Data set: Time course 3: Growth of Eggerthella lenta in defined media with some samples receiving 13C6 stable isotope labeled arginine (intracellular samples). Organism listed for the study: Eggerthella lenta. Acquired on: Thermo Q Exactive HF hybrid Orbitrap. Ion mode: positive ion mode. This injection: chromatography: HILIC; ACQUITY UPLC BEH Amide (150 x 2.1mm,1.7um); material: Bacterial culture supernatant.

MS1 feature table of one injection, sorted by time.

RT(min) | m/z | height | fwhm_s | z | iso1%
6.38 | 106.0864 | 2.0e5 | 6 | - | -
6.39 | 60.0558 | 3.9e5 | 7 | - | -
6.39 | 214.0705 | 3.3e5 | 12 | 1 | 8
6.39 | 214.1122 | 2.6e5 | 10 | - | -
6.39 | 214.0637 | 1.5e5 | 18 | - | -
6.39 | 196.1182 | 6.0e4 | 17 | - | -
6.42 | 128.1183 | 4.7e5 | 70 | - | -
6.42 | 73.0761 | 4.1e5 | 3 | - | -
6.42 | 92.0370 | 3.8e5 | 3 | - | -
6.42 | 196.1656 | 3.7e5 | 6 | - | -
6.42 | 60.0446 | 3.1e5 | 8 | - | -
6.42 | 106.0864 | 1.9e5 | 11 | - | -
6.42 | 198.1813 | 1.7e5 | 12 | - | -
6.42 | 197.1680 | 9.6e4 | 16 | - | -
6.42 | 217.0980 | 6.8e4 | 44 | - | -
6.42 | 85.0761 | 2.1e5 | 7 | - | -
6.43 | 215.0806 | 8.1e4 | 17 | - | -
6.43 | 164.1282 | 7.0e4 | 4 | - | -
6.44 | 88.0758 | 3.8e5 | 9 | - | -
6.44 | 111.0918 | 2.2e5 | 6 | - | -
6.44 | 214.1187 | 1.3e5 | 6 | - | -
6.44 | 214.0580 | 1.0e5 | 16 | - | -
6.44 | 196.1880 | 6.1e4 | 6 | - | -
6.44 | 64.0159 | 5.2e4 | 45 | - | -
6.46 | 72.0809 | 7.3e5 | 17 | - | -
6.46 | 73.0761 | 4.2e5 | 3 | - | -
6.46 | 152.0568 | 1.2e5 | 3 | - | -
6.46 | 130.1591 | 1.0e5 | 13 | - | -
6.47 | 77.0389 | 6.6e5 | 9 | 1 | 8
6.47 | 115.0867 | 4.4e5 | 48 | - | -
6.47 | 214.1448 | 2.7e5 | 12 | - | -
6.47 | 118.0689 | 6.4e4 | 13 | - | -
6.47 | 87.0940 | 6.0e4 | 16 | - | -
6.47 | 277.8604 | 5.6e4 | 19 | - | -
6.48 | 145.1336 | 2.5e5 | 3 | - | -
6.49 | 76.0757 | 4.8e4 | 6 | - | -
6.50 | 100.1121 | 3.2e5 | 2 | - | -
6.50 | 231.1030 | 7.2e4 | 35 | - | -
6.50 | 195.1232 | 5.4e4 | 17 | - | -
6.52 | 150.1126 | 4.6e5 | 4 | 1 | 7
6.52 | 101.1074 | 3.7e5 | 6 | 1 | 7
6.52 | 190.1074 | 2.4e5 | 3 | - | -
6.52 | 198.1769 | 2.3e5 | 10 | - | -
6.52 | 196.1615 | 2.2e5 | 23 | - | -
6.52 | 213.2075 | 8.4e4 | 10 | - | -
6.52 | 214.9774 | 8.2e4 | 10 | - | -
6.53 | 70.0652 | 4.2e5 | 16 | - | -
6.53 | 73.0761 | 3.8e5 | 5 | - | -
6.53 | 116.1071 | 3.6e5 | 12 | - | -
6.53 | 102.1278 | 3.6e5 | 3 | 1 | 9
6.53 | 60.0446 | 2.8e5 | 5 | - | -
6.53 | 92.0370 | 2.6e5 | 6 | - | -
6.53 | 196.1560 | 9.2e4 | 26 | - | -
6.53 | 197.1682 | 9.0e4 | 10 | - | -
6.53 | 215.1053 | 8.6e4 | 5 | - | -
6.54 | 77.0389 | 6.6e5 | 6 | - | -
6.54 | 100.1121 | 4.9e5 | 3 | 1 | 6
6.54 | 145.1701 | 2.6e5 | 21 | 1 | 11
6.54 | 158.0239 | 1.1e5 | 4 | - | -
6.54 | 117.1387 | 1.0e5 | 17 | - | -
6.54 | 207.0583 | 9.8e4 | 4 | - | -
6.54 | 184.1812 | 8.1e4 | 22 | - | -
6.54 | 159.0267 | 5.3e4 | 52 | - | -
6.55 | 150.0584 | 1.3e5 | 14 | - | -
6.57 | 184.9333 | 6.5e4 | 4 | - | -
6.57 | 60.0576 | 5.8e4 | 6 | - | -
6.58 | 102.1278 | 3.3e5 | 3 | - | -
6.58 | 85.0761 | 2.2e5 | 8 | - | -
6.58 | 254.1613 | 2.1e5 | 3 | - | -
6.58 | 214.0286 | 1.3e5 | 3 | - | -
6.58 | 140.0821 | 8.8e4 | 3 | - | -
6.58 | 196.2194 | 6.2e4 | 4 | - | -
6.58 | 99.0553 | 4.6e4 | 5 | - | -
6.59 | 90.0551 | 4.0e5 | 8 | - | -
6.59 | 101.1074 | 3.5e5 | 4 | - | -
6.59 | 92.0370 | 1.7e5 | 3 | - | -
6.59 | 120.0656 | 1.7e5 | 97 | - | -
6.59 | 196.1202 | 1.2e5 | 8 | - | -
6.59 | 160.1333 | 5.1e4 | 5 | - | -
6.59 | 190.1186 | 4.9e4 | 3 | - | -
6.60 | 60.0446 | 2.3e5 | 7 | - | -
6.63 | 214.0468 | 4.9e4 | 9 | - | -
6.64 | 75.1000 | 4.6e5 | 4 | - | -
6.64 | 713.0677 | 3.4e5 | 4 | 1 | 10
6.64 | 711.0708 | 2.9e5 | 4 | 1 | 14
6.64 | 717.0619 | 1.6e5 | 4 | - | -
6.64 | 709.0731 | 1.5e5 | 4 | - | -
6.64 | 214.0602 | 8.4e4 | 17 | - | -
6.64 | 340.0474 | 6.7e4 | 4 | - | -
6.64 | 446.0543 | 5.4e4 | 5 | - | -
6.64 | 444.0575 | 5.3e4 | 5 | - | -
6.65 | 338.0503 | 9.9e4 | 4 | - | -
6.65 | 719.0590 | 6.9e4 | 4 | - | -
6.65 | 196.2218 | 5.3e4 | 10 | - | -
6.66 | 84.9113 | 2.6e5 | 2 | - | -
6.66 | 130.0501 | 2.2e5 | 7 | - | -
6.66 | 120.0656 | 1.2e5 | 3 | - | -
6.66 | 214.1298 | 5.1e4 | 19 | - | -
6.66 | 186.1243 | 5.1e4 | 3 | - | -
6.67 | 144.0657 | 2.2e5 | 7 | - | -
6.67 | 142.0040 | 1.8e5 | 30 | - | -
6.67 | 86.9087 | 1.4e5 | 3 | - | -
6.67 | 74.0922 | 5.5e4 | 5 | - | -
6.67 | 196.1525 | 5.5e4 | 3 | - | -
6.68 | 86.0965 | 7.0e5 | 5 | - | -
6.68 | 100.0394 | 1.1e5 | 8 | - | -
6.68 | 98.0601 | 7.3e4 | 9 | - | -
6.69 | 85.0761 | 2.2e5 | 6 | - | -
6.69 | 129.1023 | 1.1e5 | 9 | - | -
6.69 | 196.1836 | 6.1e4 | 14 | - | -
6.70 | 84.9113 | 5.0e5 | 3 | - | -
6.70 | 92.0370 | 3.0e5 | 7 | - | -
6.70 | 231.1302 | 5.9e4 | 7 | - | -
6.70 | 118.0694 | 5.3e4 | 10 | - | -
6.71 | 101.1074 | 3.9e5 | 16 | - | -
6.71 | 182.9853 | 3.6e5 | 10 | 1 | 6
6.71 | 120.0809 | 2.6e5 | 33 | - | -
6.71 | 120.0656 | 1.7e5 | 7 | - | -
6.71 | 214.1222 | 6.4e4 | 3 | - | -
6.72 | 145.1085 | 4.5e5 | 3 | - | -
6.72 | 191.0850 | 4.5e5 | 3 | - | -
6.72 | 90.0551 | 3.5e5 | 34 | - | -
6.72 | 73.0762 | 3.3e5 | 7 | - | -
6.72 | 214.0322 | 3.2e5 | 36 | - | -
6.72 | 111.0918 | 3.2e5 | 27 | 1 | 7
6.72 | 85.0761 | 2.1e5 | 5 | - | -
6.72 | 145.1701 | 1.7e5 | 14 | - | -
6.72 | 196.1799 | 1.5e5 | 5 | - | -
6.72 | 126.1027 | 9.6e4 | 35 | - | -
6.72 | 214.1369 | 6.4e4 | 4 | - | -
6.72 | 156.1498 | 6.3e4 | 7 | - | -
6.73 | 60.0446 | 2.1e5 | 14 | - | -
6.73 | 214.0294 | 2.0e5 | 7 | - | -
6.73 | 213.2069 | 7.2e4 | 4 | - | -
6.73 | 214.9778 | 6.8e4 | 5 | - | -
6.73 | 214.0410 | 4.8e4 | 6 | - | -
6.75 | 170.1289 | 1.0e5 | 13 | - | -
6.75 | 154.1340 | 5.0e4 | 33 | - | -
6.75 | 78.0421 | 4.7e4 | 4 | - | -
6.76 | 259.1479 | 5.0e5 | 7 | - | -
6.76 | 102.1278 | 3.5e5 | 19 | - | -
6.76 | 194.1180 | 1.1e5 | 7 | - | -
6.76 | 182.1654 | 8.4e4 | 6 | - | -
6.76 | 228.1966 | 7.3e4 | 5 | - | -
6.76 | 196.1529 | 5.5e4 | 3 | - | -
6.78 | 163.0537 | 4.6e5 | 7 | - | -
6.78 | 158.0839 | 1.2e5 | 2 | - | -
6.78 | 254.1613 | 9.7e4 | 3 | - | -
6.78 | 144.0809 | 6.4e5 | 3 | - | -
6.78 | 206.0949 | 6.3e5 | 2 | - | -
6.78 | 132.0809 | 6.0e5 | 3 | - | -
6.78 | 170.0598 | 2.8e5 | 2 | - | -
6.78 | 143.0731 | 1.8e5 | 2 | - | -
6.78 | 117.0576 | 1.7e5 | 2 | - | -
6.78 | 144.9823 | 1.7e5 | 9 | - | -
6.78 | 214.1157 | 1.4e5 | 11 | - | -
6.78 | 122.0713 | 1.4e5 | 3 | - | -
6.78 | 214.9732 | 1.3e5 | 6 | - | -
6.79 | 130.0652 | 4.0e5 | 6 | - | -
6.79 | 354.9417 | 2.5e5 | 2 | - | -
6.79 | 204.0422 | 1.6e5 | 3 | - | -
6.79 | 356.9391 | 1.5e5 | 2 | - | -
6.79 | 102.0465 | 1.4e5 | 4 | - | -
6.79 | 142.0651 | 6.7e4 | 2 | - | -
6.79 | 140.9966 | 5.9e4 | 5 | - | -
6.80 | 77.0389 | 7.7e5 | 8 | 1 | 8
6.80 | 214.1089 | 3.4e5 | 4 | - | -
6.80 | 119.0731 | 1.9e5 | 3 | - | -
6.80 | 198.1769 | 1.9e5 | 12 | - | -
6.80 | 214.1203 | 1.1e5 | 15 | - | -
6.80 | 116.8911 | 9.3e4 | 4 | - | -
6.80 | 117.1387 | 9.2e4 | 13 | - | -
6.80 | 146.9805 | 7.8e4 | 12 | - | -
6.80 | 140.9961 | 6.8e4 | 5 | - | -
6.81 | 93.0700 | 4.0e5 | 3 | - | -
6.81 | 379.1688 | 3.9e5 | 3 | 1 | 21
6.81 | 484.0441 | 3.5e5 | 2 | - | -
6.81 | 315.9310 | 3.3e5 | 2 | - | -
6.81 | 399.8923 | 2.2e5 | 3 | - | -
6.81 | 105.0700 | 1.9e5 | 3 | - | -
6.81 | 95.0492 | 1.9e5 | 17 | - | -
6.81 | 190.0863 | 1.8e5 | 3 | - | -
6.81 | 317.9283 | 1.7e5 | 2 | - | -
6.81 | 104.0623 | 1.7e5 | 2 | - | -
6.81 | 148.0757 | 1.4e5 | 3 | - | -
6.81 | 401.8897 | 1.4e5 | 2 | - | -
6.81 | 74.0239 | 9.2e4 | 3 | - | -
6.81 | 165.0792 | 7.5e4 | 3 | - | -
6.81 | 102.0914 | 7.1e4 | 37 | - | -
6.82 | 528.9947 | 7.8e5 | 2 | - | -
6.82 | 60.4986 | 4.4e5 | 3 | - | -
6.82 | 114.8929 | 3.9e5 | 5 | - | -
6.82 | 166.6897 | 3.3e5 | 4 | - | -
6.82 | 165.4861 | 3.2e5 | 4 | - | -
6.82 | 60.4995 | 3.0e5 | 3 | - | -
6.82 | 214.1485 | 2.9e5 | 21 | - | -
6.82 | 245.9943 | 2.4e5 | 2 | - | -
6.82 | 364.9706 | 2.3e5 | 3 | - | -
6.82 | 120.4517 | 1.1e5 | 4 | - | -
6.82 | 136.0759 | 8.0e4 | 6 | - | -
6.82 | 448.9320 | 7.0e4 | 3 | - | -
6.83 | 493.8827 | 5.9e5 | 2 | - | -
6.83 | 577.8440 | 2.9e5 | 2 | - | -
6.83 | 495.8808 | 2.1e5 | 2 | - | -
6.83 | 380.2182 | 1.4e5 | 2 | - | -
6.83 | 579.8418 | 1.2e5 | 2 | - | -
6.83 | 418.1759 | 6.5e4 | 5 | - | -
6.87 | 201.0887 | 2.2e5 | 6 | - | -
6.87 | 710.6551 | 1.6e5 | 5 | - | -
6.87 | 196.1803 | 1.0e5 | 3 | - | -
6.87 | 794.6159 | 8.7e4 | 4 | - | -
6.87 | 214.1244 | 6.8e4 | 5 | - | -
6.87 | 352.8164 | 6.3e4 | 5 | - | -
6.87 | 419.3155 | 5.7e4 | 6 | - | -
6.87 | 878.5770 | 4.8e4 | 3 | - | -
6.87 | 220.1331 | 4.7e4 | 4 | - | -
6.87 | 214.0514 | 4.5e4 | 3 | - | -
6.88 | 542.7319 | 8.2e5 | 5 | - | -
6.88 | 294.8434 | 4.7e5 | 4 | - | -
6.88 | 236.1411 | 4.1e5 | 6 | 1 | 11
6.88 | 544.7301 | 3.7e5 | 5 | 1 | 10
6.88 | 626.6932 | 3.4e5 | 5 | - | -
6.88 | 126.9209 | 3.1e5 | 5 | - | -
6.88 | 210.8827 | 2.8e5 | 4 | - | -
6.88 | 79.9898 | 2.6e5 | 3 | - | -
6.88 | 628.6917 | 1.9e5 | 6 | - | -
6.88 | 72.7106 | 1.8e5 | 4 | - | -
6.88 | 63.0104 | 1.6e5 | 6 | - | -
6.88 | 203.2237 | 1.4e5 | 5 | - | -
6.88 | 214.1440 | 1.4e5 | 5 | - | -
6.88 | 72.7119 | 1.3e5 | 4 | - | -
6.88 | 462.7666 | 1.0e5 | 6 | - | -
6.88 | 63.0114 | 1.0e5 | 7 | - | -
6.88 | 712.6524 | 1.0e5 | 4 | - | -
6.88 | 232.1095 | 9.8e4 | 5 | - | -
6.88 | 378.8050 | 9.5e4 | 4 | - | -
6.88 | 796.6139 | 8.2e4 | 4 | - | -
6.88 | 256.0398 | 5.7e4 | 4 | - | -
6.88 | 181.0372 | 5.3e4 | 3 | - | -
6.88 | 194.9459 | 5.1e4 | 3 | - | -
6.88 | 73.2102 | 4.8e4 | 3 | - | -
6.88 | 109.0761 | 4.7e4 | 3 | - | -
6.88 | 630.6892 | 4.6e4 | 3 | - | -
6.89 | 268.8545 | 5.9e4 | 3 | - | -
6.89 | 154.1340 | 5.4e4 | 5 | - | -
6.90 | 194.1181 | 8.0e4 | 4 | - | -
6.90 | 197.0686 | 7.6e4 | 5 | - | -
6.90 | 130.0976 | 7.1e4 | 5 | - | -
6.91 | 122.9279 | 5.5e5 | 5 | - | -
6.91 | 198.1769 | 1.3e5 | 4 | - | -
6.92 | 293.9734 | 2.5e5 | 3 | - | -
6.93 | 131.6753 | 5.0e5 | 4 | - | -
6.93 | 459.8980 | 4.2e5 | 3 | - | -
6.93 | 375.9366 | 3.8e5 | 4 | - | -
6.93 | 543.8599 | 3.1e5 | 4 | - | -
6.93 | 629.8184 | 1.6e5 | 3 | - | -
6.93 | 545.8575 | 1.5e5 | 3 | - | -
6.93 | 75.0314 | 1.4e5 | 2 | - | -
6.93 | 377.9345 | 1.4e5 | 3 | - | -
6.93 | 85.8720 | 1.4e5 | 4 | - | -
6.93 | 461.8962 | 1.3e5 | 2 | - | -
6.93 | 711.7830 | 1.2e5 | 4 | - | -
6.94 | 627.8215 | 3.5e5 | 3 | - | -
6.94 | 136.0619 | 1.6e5 | 46 | - | -
6.94 | 93.0738 | 7.4e4 | 16 | - | -
6.94 | 132.5292 | 5.2e5 | 5 | - | -
6.94 | 132.5320 | 4.3e5 | 5 | - | -
6.94 | 69.0700 | 2.5e5 | 4 | - | -
6.94 | 75.0318 | 2.2e5 | 3 | - | -
6.94 | 232.0270 | 2.2e5 | 4 | - | -
6.94 | 282.8163 | 1.8e5 | 7 | - | -
6.94 | 73.0287 | 1.5e5 | 4 | - | -
6.94 | 712.9090 | 1.4e5 | 4 | - | -
6.94 | 86.3213 | 1.3e5 | 5 | - | -
6.94 | 292.9784 | 1.0e5 | 3 | - | -
6.94 | 231.1232 | 9.3e4 | 3 | - | -
6.94 | 643.2893 | 7.5e4 | 6 | - | -
6.95 | 280.8186 | 3.5e5 | 6 | - | -
6.95 | 269.9830 | 1.5e5 | 4 | - | -
6.96 | 106.0863 | 4.0e5 | 6 | - | -
6.96 | 450.7389 | 6.2e4 | 8 | - | -
6.98 | 132.1131 | 6.4e5 | 5 | - | -
6.98 | 114.0915 | 3.1e5 | 23 | - | -
6.98 | 173.1286 | 1.4e5 | 7 | - | -
6.98 | 448.7414 | 8.1e4 | 8 | - | -
6.98 | 176.0918 | 5.0e5 | 4 | - | -
6.98 | 439.0332 | 4.7e4 | 4 | - | -
6.99 | 214.0705 | 2.6e5 | 12 | - | -
6.99 | 88.0758 | 2.1e5 | 37 | - | -
6.99 | 186.1492 | 1.8e5 | 19 | - | -
6.99 | 200.1644 | 1.7e5 | 19 | - | -
6.99 | 138.0916 | 1.0e5 | 39 | - | -
6.99 | 170.1290 | 9.0e4 | 7 | - | -
6.99 | 208.1810 | 6.5e4 | 4 | - | -
6.99 | 419.3158 | 6.2e4 | 16 | - | -
7.00 | 77.0389 | 5.7e5 | 4 | - | -
7.00 | 128.1183 | 2.9e5 | 41 | - | -
7.00 | 144.1021 | 2.4e5 | 13 | - | -
7.00 | 115.1231 | 1.7e5 | 30 | - | -
7.00 | 210.0590 | 7.4e4 | 38 | - | -
7.00 | 75.0936 | 6.5e4 | 8 | - | -
7.01 | 101.1075 | 3.4e5 | 16 | - | -
7.01 | 84.0809 | 1.9e5 | 10 | - | -
7.01 | 113.1075 | 1.8e5 | 35 | - | -
7.01 | 214.0670 | 1.3e5 | 4 | - | -
7.01 | 60.0640 | 8.9e4 | 8 | - | -
7.01 | 114.0552 | 8.8e4 | 3 | - | -
7.01 | 129.1024 | 8.7e4 | 40 | - | -
7.01 | 125.0711 | 7.1e4 | 37 | - | -
7.01 | 157.1336 | 6.3e4 | 6 | - | -
7.01 | 114.1278 | 4.7e4 | 6 | - | -
7.01 | 196.2204 | 4.6e4 | 36 | - | -
7.01 | 196.1198 | 4.6e4 | 9 | - | -
7.03 | 198.1769 | 1.4e5 | 10 | - | -
7.03 | 125.1073 | 8.2e4 | 8 | - | -
7.03 | 184.1811 | 5.3e4 | 6 | - | -
7.03 | 102.0551 | 5.3e4 | 12 | - | -
7.03 | 200.1917 | 4.9e4 | 27 | - | -
7.04 | 132.1283 | 1.3e5 | 11 | - | -
7.05 | 87.1001 | 5.6e5 | 4 | - | -
7.06 | 96.0445 | 4.7e4 | 15 | - | -
7.07 | 75.0999 | 7.2e5 | 11 | - | -
7.07 | 72.0809 | 7.2e5 | 15 | - | -
7.07 | 134.1175 | 1.6e5 | 8 | - | -
7.07 | 196.1804 | 1.3e5 | 20 | - | -
7.07 | 130.0978 | 9.6e4 | 39 | - | -
7.07 | 182.1653 | 6.4e4 | 7 | - | -
7.07 | 88.1122 | 6.0e4 | 41 | - | -
7.07 | 214.1228 | 6.0e4 | 4 | - | -
7.07 | 60.0559 | 6.0e4 | 7 | - | -
7.07 | 214.0602 | 5.8e4 | 6 | - | -
7.07 | 159.9695 | 4.7e4 | 5 | - | -
7.07 | 155.1180 | 4.7e4 | 6 | - | -
7.08 | 196.1782 | 1.1e5 | 11 | - | -
7.08 | 214.1155 | 8.7e4 | 6 | - | -
7.08 | 260.1512 | 4.7e4 | 5 | - | -
7.09 | 69.0699 | 1.6e5 | 4 | - | -
7.10 | 208.0142 | 2.5e5 | 4 | - | -
7.10 | 86.1007 | 2.3e5 | 5 | - | -
7.11 | 77.0390 | 4.9e5 | 15 | - | -
7.11 | 120.1034 | 3.3e5 | 24 | - | -
7.11 | 214.0338 | 2.5e5 | 14 | - | -
7.11 | 182.0816 | 2.4e5 | 3 | - | -
7.11 | 207.1420 | 2.1e5 | 3 | - | -
7.11 | 128.0708 | 9.0e4 | 38 | - | -
7.11 | 439.0334 | 7.1e4 | 5 | - | -
7.11 | 274.8737 | 6.4e4 | 8 | - | -
7.11 | 264.8451 | 4.6e4 | 8 | - | -
7.12 | 214.1193 | 9.1e4 | 9 | - | -
7.12 | 141.1389 | 7.5e4 | 27 | - | -
7.12 | 317.1161 | 5.4e4 | 4 | - | -
7.13 | 345.1846 | 4.9e5 | 5 | 1 | 20
7.13 | 156.0424 | 2.9e5 | 4 | - | -
7.13 | 132.5291 | 2.3e5 | 4 | - | -
7.13 | 131.6770 | 2.1e5 | 4 | - | -
7.13 | 196.1592 | 1.2e5 | 24 | - | -
7.13 | 214.0643 | 1.2e5 | 5 | - | -
7.13 | 139.9150 | 8.7e4 | 11 | - | -
7.13 | 85.8727 | 8.1e4 | 3 | - | -
7.13 | 86.3214 | 7.6e4 | 5 | - | -
7.13 | 485.1589 | 6.0e4 | 4 | - | -
7.13 | 86.3227 | 5.2e4 | 3 | - | -
7.13 | 322.0553 | 5.1e4 | 2 | - | -
7.14 | 221.0923 | 6.9e5 | 3 | - | -
7.14 | 232.0270 | 3.2e5 | 4 | - | -
7.14 | 84.0809 | 2.6e5 | 8 | - | -
7.14 | 269.9829 | 2.4e5 | 7 | - | -
7.14 | 132.5319 | 1.8e5 | 4 | - | -
7.14 | 131.6741 | 1.7e5 | 4 | - | -
7.14 | 448.2105 | 1.2e5 | 4 | - | -
7.14 | 192.0402 | 1.2e5 | 6 | - | -
7.14 | 80.0496 | 7.8e4 | 6 | - | -
7.14 | 447.2029 | 7.3e4 | 2 | - | -
7.14 | 213.2077 | 7.0e4 | 12 | - | -
7.14 | 357.0724 | 6.4e4 | 5 | - | -
7.14 | 319.1167 | 6.4e4 | 3 | - | -
7.14 | 578.2972 | 5.2e4 | 3 | - | -
7.15 | 97.0761 | 4.0e5 | 4 | - | -
7.15 | 116.0837 | 1.3e5 | 3 | - | -
7.15 | 273.0535 | 5.2e4 | 5 | - | -
7.16 | 74.0849 | 6.2e4 | 8 | - | -
7.17 | 111.0918 | 3.8e5 | 40 | - | -
7.17 | 137.0688 | 8.3e4 | 4 | - | -
7.17 | 135.0805 | 5.2e4 | 36 | - | -
7.17 | 99.0918 | 4.9e4 | 38 | - | -
7.19 | 198.1768 | 1.4e5 | 7 | - | -
7.21 | 83.0605 | 1.3e5 | 36 | - | -
7.21 | 180.1596 | 7.2e4 | 6 | - | -
7.21 | 170.0272 | 5.8e4 | 13 | - | -
7.21 | 260.1511 | 5.8e4 | 27 | - | -
7.21 | 109.0762 | 4.9e4 | 27 | - | -
7.22 | 72.0809 | 7.1e5 | 7 | - | -
7.22 | 131.1181 | 2.7e5 | 47 | - | -
7.22 | 73.0761 | 2.2e5 | 16 | - | -
7.22 | 145.1702 | 1.6e5 | 31 | - | -
7.22 | 198.1814 | 1.1e5 | 6 | - | -
7.22 | 117.1386 | 1.0e5 | 8 | - | -
7.22 | 210.1971 | 8.6e4 | 19 | - | -
7.22 | 101.0792 | 7.8e4 | 28 | - | -
7.22 | 126.1028 | 7.7e4 | 15 | - | -
